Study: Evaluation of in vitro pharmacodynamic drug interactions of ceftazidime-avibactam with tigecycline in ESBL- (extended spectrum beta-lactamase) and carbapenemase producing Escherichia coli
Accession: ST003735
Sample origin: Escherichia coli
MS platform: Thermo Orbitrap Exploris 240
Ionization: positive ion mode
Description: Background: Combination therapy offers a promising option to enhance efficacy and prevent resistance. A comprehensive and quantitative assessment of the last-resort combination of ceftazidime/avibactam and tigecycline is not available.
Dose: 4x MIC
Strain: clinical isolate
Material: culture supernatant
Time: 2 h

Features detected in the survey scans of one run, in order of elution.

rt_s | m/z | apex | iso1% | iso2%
402 | 245.1493 | 1.3e6 | - | -
402 | 475.2216 | 1.2e6 | - | -
402 | 116.0530 | 1.0e6 | - | -
402 | 116.0871 | 9.1e5 | - | -
402 | 340.1838 | 7.8e5 | - | -
402 | 186.1487 | 7.0e5 | - | -
402 | 247.1651 | 6.8e5 | - | -
402 | 474.2076 | 6.7e5 | - | -
403 | 300.2027 | 4.2e6 | 16 | -
403 | 275.2074 | 2.8e6 | - | -
403 | 553.3336 | 2.5e6 | 30 | -
403 | 383.2399 | 1.5e6 | 19 | -
403 | 181.0970 | 1.4e6 | - | -
403 | 600.3342 | 1.0e6 | 30 | -
403 | 401.1239 | 7.3e5 | - | -
404 | 344.1449 | 5.9e6 | 17 | -
404 | 198.1236 | 4.8e6 | - | -
404 | 484.2872 | 3.4e6 | 22 | 7
404 | 459.2080 | 3.2e6 | 21 | -
404 | 305.1129 | 1.9e6 | - | -
404 | 178.0861 | 1.6e6 | - | -
404 | 366.1268 | 1.0e6 | - | -
404 | 443.2129 | 6.7e5 | - | -
404 | 228.4186 | 6.0e5 | - | -
405 | 72.0821 | 1.4e6 | - | -
405 | 683.3711 | 8.9e5 | 40 | -
405 | 483.1691 | 8.7e5 | - | -
406 | 131.0813 | 8.1e5 | - | -
406 | 513.2662 | 7.5e5 | - | -
406 | 344.1814 | 7.2e5 | - | -
407 | 171.1126 | 1.2e6 | - | -
407 | 535.2268 | 1.1e6 | - | -
407 | 431.2494 | 1.0e6 | - | -
408 | 292.1652 | 4.7e6 | - | -
408 | 116.0540 | 4.5e6 | - | -
408 | 260.1602 | 3.8e6 | 17 | -
408 | 200.1140 | 2.9e6 | - | -
408 | 519.2531 | 2.7e6 | 26 | -
408 | 376.1898 | 2.1e6 | - | -
408 | 514.1713 | 1.1e6 | - | -
408 | 282.1420 | 6.5e5 | - | -
409 | 461.2601 | 6.0e6 | 19 | -
409 | 228.1453 | 4.3e6 | 8 | -
409 | 516.2179 | 1.6e6 | - | -
409 | 399.1082 | 1.2e6 | - | -
409 | 71.0620 | 1.1e6 | - | -
409 | 68.0493 | 9.3e5 | - | -
409 | 375.2236 | 9.2e5 | - | -
409 | 296.1578 | 8.0e5 | - | -
409 | 483.2421 | 7.1e5 | - | -
410 | 274.1759 | 6.3e6 | 12 | -
410 | 330.2020 | 3.8e6 | 16 | -
410 | 199.1439 | 8.9e5 | - | -
410 | 339.1658 | 6.9e5 | - | -
411 | 117.0674 | 6.0e6 | - | -
411 | 116.0536 | 4.7e6 | - | -
411 | 118.0770 | 1.7e6 | - | -
411 | 116.0369 | 1.5e6 | - | -
411 | 223.1075 | 1.4e6 | - | -
411 | 228.4164 | 1.3e6 | - | -
411 | 417.2341 | 9.3e5 | - | -
411 | 555.3130 | 9.3e5 | - | -
411 | 633.3803 | 6.8e5 | - | -
412 | 121.0871 | 7.6e6 | - | -
412 | 70.0659 | 3.8e6 | - | -
412 | 286.2121 | 3.6e6 | 17 | -
412 | 365.1791 | 2.4e6 | - | -
412 | 70.0668 | 1.8e6 | - | -
412 | 381.1532 | 1.1e6 | - | -
412 | 675.3911 | 6.5e5 | - | -
413 | 318.1444 | 6.2e6 | 19 | -
413 | 398.1683 | 5.2e6 | 19 | -
413 | 182.0809 | 1.2e6 | - | -
413 | 746.4281 | 1.2e6 | - | -
413 | 677.3496 | 1.1e6 | - | -
413 | 412.1895 | 1.0e6 | - | -
413 | 592.3543 | 1.0e6 | - | -
413 | 257.1857 | 1.0e6 | - | -
413 | 570.3239 | 1.0e6 | - | -
413 | 645.4168 | 7.6e5 | - | -
413 | 261.1442 | 7.3e5 | - | -
413 | 623.3392 | 6.8e5 | - | -
414 | 702.4018 | 5.1e6 | 32 | -
414 | 741.3990 | 5.0e6 | 43 | -
414 | 572.3281 | 4.3e6 | 33 | -
414 | 213.1595 | 4.2e6 | - | -
414 | 185.1647 | 2.4e6 | - | -
414 | 475.2756 | 2.4e6 | 33 | -
414 | 783.4118 | 1.4e6 | - | -
414 | 148.0603 | 8.1e5 | - | -
414 | 517.2973 | 7.8e5 | - | -
414 | 86.0949 | 7.6e5 | - | -
414 | 493.2656 | 7.3e5 | - | -
414 | 561.2916 | 7.2e5 | - | -
414 | 724.3844 | 7.0e5 | - | -
414 | 574.3441 | 6.9e5 | - | -
415 | 143.1177 | 2.8e6 | - | -
415 | 74.0784 | 1.2e6 | - | -
415 | 247.1286 | 9.8e5 | - | -
415 | 361.2094 | 8.0e5 | - | -
415 | 638.3385 | 6.3e5 | - | -
416 | 717.4019 | 5.9e6 | 41 | -
416 | 458.1918 | 3.5e6 | 31 | -
416 | 117.0724 | 2.0e6 | - | -
416 | 312.1662 | 1.2e6 | - | -
416 | 739.3829 | 1.2e6 | - | -
416 | 700.3863 | 1.1e6 | - | -
416 | 142.0860 | 7.5e5 | - | -
416 | 70.0572 | 7.0e5 | - | -
416 | 147.1126 | 6.4e5 | - | -
416 | 400.2549 | 6.4e5 | - | -
417 | 715.3859 | 5.5e6 | 42 | -
417 | 380.1788 | 4.9e6 | 24 | -
417 | 396.1527 | 1.7e6 | - | -
417 | 271.1286 | 1.3e6 | - | -
417 | 228.4185 | 1.1e6 | - | -
418 | 346.1970 | 3.7e6 | 17 | -
418 | 570.3122 | 1.8e6 | - | -
418 | 399.2346 | 1.3e6 | - | -
418 | 515.2816 | 1.2e6 | - | -
418 | 744.4124 | 1.1e6 | 38 | -
418 | 68.0493 | 8.3e5 | - | -
418 | 508.2478 | 6.3e5 | - | -
419 | 116.0757 | 2.8e6 | - | -
419 | 409.2054 | 1.6e6 | - | -
419 | 503.2705 | 1.0e6 | - | -
419 | 240.1341 | 1.7e6 | - | -
419 | 116.0886 | 1.2e6 | - | -
420 | 275.1235 | 2.2e6 | - | -
420 | 366.1768 | 2.2e6 | 16 | -
420 | 195.0874 | 2.1e6 | - | -
420 | 442.1968 | 1.4e6 | 28 | -
421 | 187.1075 | 3.5e6 | - | -
421 | 451.2182 | 1.4e6 | - | -
421 | 513.2371 | 1.2e6 | 30 | -
421 | 146.0599 | 6.4e5 | - | -
421 | 103.0388 | 6.2e5 | - | -
422 | 495.2443 | 2.5e6 | 31 | -
422 | 507.2443 | 2.2e6 | - | -
422 | 400.2186 | 1.8e6 | 22 | 98
422 | 599.3389 | 1.7e6 | 29 | -
422 | 301.1187 | 6.1e5 | - | -
422 | 394.1967 | 6.1e5 | - | -
423 | 491.2528 | 1.1e6 | 26 | -
423 | 177.1021 | 8.1e5 | - | -
424 | 281.1604 | 2.5e6 | 15 | -
424 | 117.0764 | 9.2e5 | - | -
425 | 378.1690 | 5.5e6 | 18 | 5
425 | 509.2601 | 1.2e6 | - | -
425 | 317.1814 | 6.1e5 | - | -
426 | 246.1446 | 1.6e6 | - | -
426 | 267.1337 | 1.3e6 | - | -
426 | 374.1919 | 7.9e5 | - | -
426 | 429.2341 | 6.3e5 | - | -
427 | 217.1181 | 1.0e6 | - | -
427 | 566.2925 | 9.7e5 | 39 | -
427 | 383.2003 | 9.1e5 | - | -
427 | 459.2556 | 9.1e5 | - | -
428 | 104.0527 | 2.7e6 | - | -
428 | 496.2871 | 2.0e6 | 25 | -
428 | 302.1819 | 1.2e6 | - | -
428 | 477.2370 | 1.1e6 | - | -
428 | 339.1659 | 8.5e5 | 22 | -
428 | 470.2605 | 8.1e5 | - | -
428 | 417.1799 | 7.7e5 | - | -
429 | 173.0919 | 1.2e6 | - | -
429 | 310.1758 | 6.9e5 | - | -
429 | 353.1817 | 6.3e5 | - | -
430 | 272.1966 | 6.3e6 | 13 | -
430 | 399.2347 | 6.3e6 | 19 | 4
430 | 358.1605 | 2.3e6 | 18 | -
430 | 357.2129 | 1.6e6 | - | -
430 | 371.2285 | 1.5e6 | 18 | -
430 | 489.2549 | 1.2e6 | 31 | -
431 | 513.2814 | 3.8e6 | - | -
431 | 132.0653 | 1.7e6 | - | -
431 | 313.1214 | 1.4e6 | - | -
431 | 230.0921 | 1.2e6 | 17 | -
431 | 463.2157 | 1.2e6 | 33 | -
431 | 394.1969 | 6.3e5 | - | -
432 | 356.1449 | 9.2e5 | - | -
432 | 189.1284 | 8.8e5 | - | -
432 | 665.3491 | 6.2e5 | - | -
432 | 173.1282 | 6.1e6 | - | -
432 | 143.1177 | 4.5e6 | 5 | -
432 | 171.1127 | 1.5e6 | - | -
432 | 523.2392 | 1.4e6 | 32 | -
432 | 321.1684 | 1.0e6 | - | -
433 | 120.0653 | 1.9e6 | - | -
433 | 514.2853 | 1.2e6 | - | -
433 | 301.1153 | 1.1e6 | - | -
434 | 557.2598 | 6.3e6 | 33 | -
434 | 70.0638 | 3.5e6 | - | -
434 | 280.1312 | 2.1e6 | - | -
434 | 60.0433 | 9.6e5 | - | -
434 | 69.7839 | 8.7e5 | - | -
434 | 60.0442 | 6.5e5 | - | -
435 | 220.1307 | 2.0e6 | - | -
435 | 568.2967 | 1.3e6 | 35 | -
435 | 174.1316 | 8.6e5 | - | -
435 | 607.3077 | 6.8e5 | - | -
435 | 345.1289 | 6.7e5 | - | -
436 | 74.0599 | 8.8e5 | - | -
437 | 329.1815 | 5.4e6 | 18 | -
437 | 447.2444 | 5.0e6 | 21 | -
437 | 571.4167 | 3.1e6 | 33 | -
437 | 90.0548 | 2.9e6 | - | -
437 | 692.3600 | 2.3e6 | 45 | -
438 | 260.1602 | 1.5e6 | - | -
438 | 251.1135 | 1.5e6 | - | -
438 | 360.1545 | 8.5e5 | - | -
439 | 626.3496 | 4.6e6 | 31 | -
439 | 452.1900 | 3.8e6 | 23 | -
439 | 404.2265 | 1.7e6 | 26 | -
439 | 400.2186 | 1.6e6 | 21 | -
439 | 302.1707 | 1.4e6 | - | -
439 | 527.2816 | 1.3e6 | - | -
439 | 594.3599 | 1.3e6 | 28 | -
439 | 795.4707 | 1.2e6 | - | -
439 | 305.1127 | 1.1e6 | - | -
439 | 69.0697 | 1.1e6 | - | -
439 | 498.1378 | 1.1e6 | - | -
439 | 276.1339 | 9.3e5 | - | -
439 | 146.0810 | 7.9e5 | - | -
439 | 478.2864 | 7.7e5 | - | -
439 | 827.4605 | 6.3e5 | - | -
439 | 269.1604 | 6.1e5 | - | -
440 | 272.1966 | 4.3e6 | 16 | -
440 | 613.3656 | 2.1e6 | - | -
440 | 468.2812 | 1.1e6 | - | -
440 | 304.1686 | 9.7e5 | - | -
440 | 454.3019 | 9.6e5 | - | -
440 | 285.1012 | 9.5e5 | - | -
440 | 291.1547 | 7.3e5 | - | -
440 | 358.2082 | 6.4e5 | - | -
441 | 385.2189 | 9.5e5 | - | -
441 | 303.2022 | 6.8e5 | - | -
442 | 428.2135 | 2.4e6 | 17 | -
442 | 283.1260 | 2.3e6 | 12 | -
442 | 410.2030 | 2.1e6 | 21 | -
442 | 173.0919 | 1.8e6 | - | -
442 | 175.0898 | 1.1e6 | - | -
442 | 274.1759 | 6.7e5 | - | -
442 | 521.2810 | 6.1e5 | - | -
443 | 409.1713 | 4.6e6 | 19 | -
443 | 225.1232 | 1.2e6 | - | -
443 | 373.2077 | 9.8e5 | - | -
443 | 365.1815 | 9.2e5 | - | -
443 | 331.2084 | 9.2e5 | - | -
443 | 353.1816 | 6.9e5 | - | -
444 | 182.0809 | 6.7e6 | - | -
444 | 330.0594 | 2.9e6 | 12 | -
444 | 500.3548 | 8.4e5 | - | -
445 | 197.1283 | 3.5e6 | 12 | -
445 | 471.2555 | 2.9e6 | 22 | 14
445 | 90.0548 | 2.8e6 | - | -
445 | 404.1788 | 1.3e6 | - | -
445 | 242.1497 | 9.0e5 | - | -
445 | 461.2600 | 7.1e5 | - | -
445 | 594.3120 | 7.1e5 | - | -
445 | 117.0738 | 6.3e6 | - | -
445 | 401.2868 | 2.5e6 | 18 | -
445 | 526.3228 | 2.3e6 | 25 | -
445 | 371.2285 | 2.2e6 | 15 | -
445 | 440.2135 | 1.8e6 | 28 | -
445 | 387.1394 | 1.5e6 | 18 | -
445 | 612.3339 | 1.1e6 | - | -
445 | 493.2377 | 9.1e5 | - | -
445 | 475.2393 | 8.8e5 | - | -
445 | 506.3332 | 7.3e5 | - | -
445 | 452.2134 | 7.2e5 | - | -
445 | 213.1272 | 7.0e5 | - | -
446 | 460.3124 | 5.4e6 | 25 | -
446 | 136.0755 | 4.9e6 | - | -
446 | 338.1707 | 2.7e6 | - | -
446 | 313.1213 | 1.4e6 | 17 | -
446 | 502.2866 | 1.3e6 | - | -
446 | 154.0861 | 9.1e5 | - | -
447 | 509.2113 | 3.3e6 | 19 | -
447 | 299.1000 | 3.3e6 | 11 | -
447 | 581.3284 | 3.1e6 | - | -
447 | 312.1527 | 2.7e6 | - | -
447 | 376.1266 | 2.5e6 | - | -
447 | 489.3025 | 1.9e6 | 20 | -
447 | 143.0813 | 1.7e6 | - | -
447 | 271.1529 | 1.1e6 | - | -
447 | 425.1795 | 8.3e5 | - | -
448 | 117.0737 | 5.3e6 | - | -
448 | 452.1901 | 4.7e6 | 18 | 6
448 | 400.2074 | 3.4e6 | 19 | -
448 | 219.1406 | 1.3e6 | - | -
448 | 291.0739 | 1.2e6 | - | -
448 | 220.1309 | 1.2e6 | - | -
448 | 241.1157 | 1.1e6 | - | -
448 | 438.1744 | 9.1e5 | - | -
448 | 373.2805 | 9.1e5 | - | -
448 | 565.2372 | 8.8e5 | - | -
448 | 351.0771 | 7.4e5 | - | -
448 | 356.2176 | 6.6e5 | - | -
448 | 420.2003 | 6.3e5 | - | -
448 | 155.1177 | 6.2e5 | - | -
449 | 183.1126 | 5.0e6 | 11 | -
449 | 366.0823 | 2.5e6 | - | -
449 | 74.0599 | 1.9e6 | - | -
449 | 433.2190 | 1.8e6 | 27 | -
449 | 483.1612 | 1.7e6 | - | -
449 | 584.2085 | 1.3e6 | - | -
449 | 219.1280 | 1.1e6 | - | -
449 | 227.0789 | 6.8e5 | - | -
450 | 295.0452 | 7.6e6 | 12 | 13
450 | 513.1717 | 4.9e6 | 19 | -
450 | 622.1641 | 2.8e6 | - | -
450 | 553.1253 | 2.1e6 | - | -
450 | 346.1968 | 2.1e6 | 18 | -
450 | 521.1170 | 2.0e6 | - | -
450 | 265.0348 | 1.5e6 | - | -
450 | 490.1458 | 9.3e5 | - | -
450 | 171.0745 | 7.2e5 | - | -
451 | 383.1000 | 6.7e5 | - | -
451 | 714.1904 | 6.1e5 | - | -
452 | 136.0755 | 6.7e6 | 8 | -
452 | 323.0571 | 3.6e6 | 11 | 8
452 | 188.1011 | 3.0e6 | - | -
452 | 147.0439 | 2.2e6 | - | -
452 | 104.0705 | 2.1e6 | - | -
452 | 123.0439 | 2.0e6 | - | -
452 | 210.0638 | 1.1e6 | - | -
452 | 119.0490 | 9.9e5 | - | -
452 | 514.0748 | 9.1e5 | 22 | -
453 | 420.1528 | 5.3e6 | 19 | 7
453 | 333.0844 | 2.5e6 | 14 | 9
453 | 440.1659 | 2.0e6 | 18 | -
453 | 555.1328 | 1.5e6 | 19 | -
453 | 62.0599 | 1.3e6 | - | -
453 | 284.1004 | 1.2e6 | - | -
453 | 517.1769 | 1.0e6 | 26 | -
453 | 371.0402 | 8.5e5 | - | -
453 | 593.0886 | 7.9e5 | 33 | -
453 | 297.0480 | 7.0e5 | - | -
454 | 382.1372 | 5.5e6 | 15 | 8
454 | 259.0922 | 2.4e6 | 13 | -
454 | 458.1086 | 1.2e6 | 23 | 15
454 | 420.0929 | 1.2e6 | - | -
454 | 409.1714 | 8.6e5 | 19 | -
455 | 335.0039 | 5.6e6 | 13 | 16
455 | 372.9598 | 2.0e6 | 9 | 18
455 | 425.9153 | 6.7e5 | - | -
456 | 183.0844 | 5.0e6 | - | -
456 | 104.0705 | 4.8e6 | 4 | -
456 | 122.9243 | 1.3e6 | - | -
456 | 87.0439 | 1.2e6 | - | -
457 | 570.3238 | 1.7e6 | 27 | -
457 | 239.1541 | 1.7e6 | - | -
457 | 379.0068 | 7.7e5 | - | -
457 | 407.2650 | 6.7e6 | 25 | 4
457 | 281.1007 | 5.0e6 | 12 | 7
457 | 292.1168 | 2.8e6 | - | -
457 | 164.0916 | 1.6e6 | - | -
457 | 445.2208 | 1.5e6 | 24 | -
457 | 400.2008 | 1.4e6 | - | -
457 | 473.2268 | 1.2e6 | 25 | -
457 | 329.0298 | 1.0e6 | 17 | 22
457 | 146.0810 | 8.1e5 | - | -
457 | 439.2426 | 6.5e5 | 17 | -
458 | 265.0349 | 2.0e6 | - | -
458 | 254.1610 | 1.0e6 | - | -
458 | 244.2130 | 7.5e5 | - | -
458 | 144.1017 | 6.2e5 | - | -
460 | 433.2192 | 9.4e5 | 20 | -
460 | 100.0756 | 9.3e5 | - | -
460 | 338.1707 | 6.8e5 | - | -
461 | 404.1693 | 1.2e6 | - | -
461 | 411.2365 | 1.2e6 | 19 | -
461 | 327.0174 | 8.6e5 | - | -
461 | 225.1709 | 7.3e5 | - | -
462 | 233.1494 | 7.5e6 | 13 | -
462 | 289.0616 | 5.6e6 | - | -
462 | 275.2075 | 4.8e6 | 15 | -
462 | 509.2115 | 2.4e6 | 20 | -
462 | 592.2482 | 1.1e6 | 25 | -
462 | 521.2480 | 7.0e5 | - | -
463 | 420.1529 | 2.7e6 | 22 | 8
463 | 454.3020 | 2.5e6 | - | -
463 | 303.2024 | 2.2e6 | 16 | -
463 | 328.1266 | 1.8e6 | 13 | 12
463 | 500.3550 | 1.5e6 | 25 | -
463 | 571.2651 | 1.3e6 | 24 | -
463 | 427.2548 | 1.2e6 | 23 | -
463 | 74.0599 | 9.9e5 | - | -
463 | 233.0953 | 9.9e5 | - | -
463 | 273.0877 | 9.3e5 | - | -
463 | 471.2557 | 8.5e5 | 25 | 23
463 | 190.0531 | 6.9e5 | - | -
464 | 555.3857 | 1.8e6 | - | -
464 | 447.2447 | 1.3e6 | 21 | -
464 | 589.3661 | 6.9e5 | 29 | -
464 | 434.1918 | 6.2e5 | - | -
465 | 382.1971 | 6.8e6 | 18 | -
465 | 290.1708 | 2.3e6 | 13 | -
465 | 462.1979 | 1.5e6 | 28 | -
